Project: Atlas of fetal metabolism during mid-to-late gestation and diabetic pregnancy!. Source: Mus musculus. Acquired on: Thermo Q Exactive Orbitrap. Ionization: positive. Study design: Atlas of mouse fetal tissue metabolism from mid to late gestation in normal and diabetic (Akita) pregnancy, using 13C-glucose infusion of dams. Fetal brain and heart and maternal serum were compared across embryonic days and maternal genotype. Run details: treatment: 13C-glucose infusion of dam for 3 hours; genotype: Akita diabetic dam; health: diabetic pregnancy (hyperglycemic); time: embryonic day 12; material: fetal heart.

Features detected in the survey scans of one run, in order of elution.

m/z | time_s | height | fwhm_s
235.0921 | 518 | 9.1e4 | 19
262.1028 | 518 | 7.3e4 | 29
561.1964 | 518 | 5.4e4 | 26
212.1362 | 518 | 5.2e4 | 48
262.0683 | 518 | 4.6e4 | 13
257.1487 | 518 | 4.2e4 | 329
272.0873 | 518 | 3.2e4 | 19
567.2164 | 518 | 2.8e4 | 22
101.1077 | 518 | 2.4e4 | 16
157.0969 | 518 | 2.3e4 | 137
365.2062 | 518 | 2.1e4 | 147
175.0825 | 518 | 2.0e4 | 22
224.1279 | 518 | 1.4e4 | 90
394.1885 | 518 | 1.3e4 | 52
198.1122 | 518 | 1.2e4 | 165
104.0593 | 518 | 1.1e4 | 254
81.0453 | 518 | 1.0e4 | 214
749.1066 | 521 | 1.3e5 | 16
382.1336 | 521 | 5.7e4 | 19
375.0433 | 521 | 5.4e4 | 16
771.0888 | 521 | 4.7e4 | 16
316.1613 | 521 | 3.7e4 | 137
241.0486 | 521 | 3.0e4 | 19
611.2317 | 521 | 2.6e4 | 22
142.0861 | 521 | 2.6e4 | 473
169.0242 | 521 | 2.2e4 | 13
191.1104 | 521 | 2.0e4 | 130
231.1160 | 521 | 1.4e4 | 36
213.1323 | 521 | 1.1e4 | 130
240.1704 | 521 | 1.0e4 | 50
206.1022 | 521 | 1.0e4 | 22
325.0918 | 524 | 1.4e5 | 22
422.1226 | 524 | 1.1e5 | 22
494.0805 | 524 | 4.8e4 | 13
890.1254 | 524 | 4.8e4 | 13
220.0033 | 524 | 4.3e4 | 33
142.0072 | 524 | 3.8e4 | 27
142.0200 | 524 | 2.6e4 | 16
912.1065 | 524 | 2.3e4 | 13
156.1289 | 524 | 2.0e4 | 56
275.1706 | 524 | 1.9e4 | 26
541.1628 | 524 | 1.8e4 | 16
422.2234 | 524 | 1.5e4 | 19
235.1170 | 524 | 1.4e4 | 577
242.1859 | 524 | 1.4e4 | 16
565.0826 | 527 | 1.5e5 | 16
221.0766 | 527 | 4.6e4 | 19
319.1606 | 527 | 3.5e4 | 19
156.0552 | 527 | 3.3e4 | 46
312.1755 | 527 | 2.3e4 | 20
234.1446 | 527 | 2.3e4 | 30
261.1549 | 527 | 2.2e4 | 20
333.0589 | 527 | 2.2e4 | 30
569.0543 | 527 | 1.6e4 | 13
303.1768 | 527 | 1.4e4 | 13
156.0498 | 527 | 1.1e4 | 43
276.1549 | 530 | 2.2e5 | 27
446.0458 | 530 | 1.8e5 | 20
232.1401 | 530 | 1.3e5 | 23
212.1260 | 530 | 1.2e5 | 33
327.0082 | 530 | 8.9e4 | 30
212.1756 | 530 | 8.9e4 | 26
268.1022 | 530 | 7.1e4 | 23
587.0667 | 530 | 6.7e4 | 13
494.1324 | 530 | 5.6e4 | 23
204.1342 | 530 | 5.4e4 | 23
706.1016 | 530 | 4.3e4 | 13
343.0114 | 530 | 4.3e4 | 20
142.0440 | 530 | 4.2e4 | 23
179.9821 | 530 | 3.2e4 | 27
246.0486 | 530 | 3.1e4 | 23
728.0833 | 530 | 3.1e4 | 13
262.0258 | 530 | 2.9e4 | 30
212.0672 | 530 | 2.9e4 | 36
290.0840 | 530 | 2.7e4 | 20
136.0968 | 530 | 2.6e4 | 20
466.0199 | 530 | 2.6e4 | 20
289.1615 | 530 | 2.2e4 | 37
364.9932 | 530 | 2.1e4 | 20
245.0893 | 530 | 2.0e4 | 23
462.0096 | 530 | 2.0e4 | 17
312.1309 | 530 | 1.9e4 | 27
635.1504 | 530 | 1.9e4 | 17
205.0222 | 530 | 1.8e4 | 20
143.0234 | 530 | 1.8e4 | 20
362.0183 | 530 | 1.6e4 | 17
348.9905 | 530 | 1.6e4 | 23
248.0870 | 530 | 1.5e4 | 20
326.9965 | 530 | 1.5e4 | 13
488.0017 | 530 | 1.4e4 | 13
439.2098 | 530 | 1.1e4 | 70
321.0009 | 530 | 1.1e4 | 13
202.1070 | 530 | 1.1e4 | 291
217.1543 | 534 | 2.1e5 | 23
205.0347 | 534 | 1.0e5 | 33
375.0953 | 534 | 6.5e4 | 30
349.0536 | 534 | 4.7e4 | 20
468.0282 | 534 | 4.3e4 | 20
156.0702 | 534 | 2.6e4 | 50
293.0837 | 534 | 2.5e4 | 17
220.9991 | 534 | 2.0e4 | 23
120.9662 | 534 | 1.8e4 | 27
317.1536 | 534 | 1.6e4 | 94
241.9854 | 534 | 1.5e4 | 33
231.0263 | 534 | 1.0e4 | 17
338.0851 | 537 | 1.6e5 | 33
185.9901 | 537 | 9.8e4 | 33
335.0730 | 537 | 8.4e4 | 20
146.1651 | 537 | 4.5e4 | 40
183.1491 | 537 | 4.0e4 | 30
262.1389 | 537 | 3.6e4 | 20
445.1642 | 537 | 3.4e4 | 27
465.0775 | 537 | 2.8e4 | 14
200.0189 | 537 | 1.9e4 | 17
141.9824 | 537 | 1.8e4 | 23
260.9918 | 537 | 1.8e4 | 13
248.0525 | 537 | 1.8e4 | 23
213.0154 | 537 | 1.7e4 | 17
347.0735 | 537 | 1.5e4 | 27
410.1217 | 537 | 1.3e4 | 14
245.0143 | 537 | 1.2e4 | 17
150.0760 | 537 | 1.1e4 | 30
253.0081 | 537 | 9.9e3 | 17
185.1535 | 537 | 7.9e3 | 17
212.0587 | 541 | 1.2e5 | 27
324.0584 | 541 | 1.2e5 | 24
161.1283 | 541 | 1.1e5 | 27
186.1599 | 541 | 8.0e4 | 27
184.0240 | 541 | 6.9e4 | 24
205.0818 | 541 | 5.7e4 | 20
697.2152 | 541 | 5.1e4 | 20
262.1501 | 541 | 3.7e4 | 33
88.1126 | 541 | 2.6e4 | 21
207.9723 | 541 | 2.5e4 | 27
349.1102 | 541 | 2.4e4 | 14
543.0739 | 541 | 1.7e4 | 14
522.2020 | 541 | 1.5e4 | 24
397.0770 | 541 | 1.2e4 | 14
201.9642 | 541 | 1.2e4 | 24
153.0908 | 541 | 9.6e3 | 92
588.0856 | 544 | 9.2e4 | 17
304.1609 | 544 | 6.8e4 | 24
389.1311 | 544 | 4.4e4 | 24
212.1084 | 544 | 4.1e4 | 75
178.1436 | 544 | 3.4e4 | 27
346.0397 | 544 | 3.3e4 | 30
610.0684 | 544 | 2.3e4 | 14
227.0631 | 544 | 2.2e4 | 14
252.0489 | 544 | 2.0e4 | 40
190.1186 | 544 | 1.8e4 | 17
344.0582 | 544 | 1.5e4 | 14
112.0508 | 544 | 1.2e4 | 34
487.2421 | 544 | 1.1e4 | 14
244.0788 | 547 | 2.3e5 | 21
193.0946 | 547 | 1.7e5 | 21
469.0489 | 547 | 8.5e4 | 17
366.0802 | 547 | 6.5e4 | 24
209.0687 | 547 | 4.6e4 | 30
402.0554 | 547 | 3.8e4 | 27
219.0265 | 547 | 3.2e4 | 21
198.0969 | 547 | 2.9e4 | 24
178.0585 | 547 | 2.8e4 | 24
424.0373 | 547 | 2.1e4 | 27
383.1151 | 547 | 2.0e4 | 14
301.0699 | 547 | 1.9e4 | 17
492.2401 | 547 | 1.9e4 | 14
285.0927 | 547 | 1.6e4 | 20
658.1547 | 547 | 1.5e4 | 13
405.1983 | 547 | 1.5e4 | 82
260.0440 | 547 | 1.5e4 | 17
184.1807 | 547 | 1.2e4 | 27
243.0321 | 547 | 9.6e3 | 14
191.1276 | 547 | 7.7e3 | 62
227.2226 | 551 | 2.0e5 | 34
261.1206 | 551 | 5.6e4 | 34
122.0813 | 551 | 3.9e4 | 246
178.9925 | 551 | 3.1e4 | 17
244.0294 | 551 | 2.9e4 | 24
243.1370 | 551 | 2.7e4 | 137
156.0561 | 551 | 2.6e4 | 50
216.0663 | 551 | 2.3e4 | 34
351.1865 | 551 | 2.0e4 | 20
174.0396 | 551 | 1.7e4 | 14
89.0714 | 551 | 1.5e4 | 196
408.0756 | 551 | 1.4e4 | 17
92.0710 | 551 | 1.0e4 | 485
115.0756 | 551 | 9.8e3 | 37
170.1286 | 551 | 9.5e3 | 108
277.0943 | 551 | 9.2e3 | 27
189.1230 | 551 | 8.5e3 | 82
462.1449 | 551 | 8.4e3 | 37
103.0870 | 551 | 8.1e3 | 238
415.2101 | 551 | 7.9e3 | 191
191.0661 | 554 | 1.9e5 | 20
213.0478 | 554 | 5.3e4 | 17
240.1419 | 554 | 4.8e4 | 606
263.0432 | 554 | 4.3e4 | 17
290.1452 | 554 | 4.0e4 | 17
249.0460 | 554 | 3.5e4 | 24
188.1755 | 554 | 3.4e4 | 133
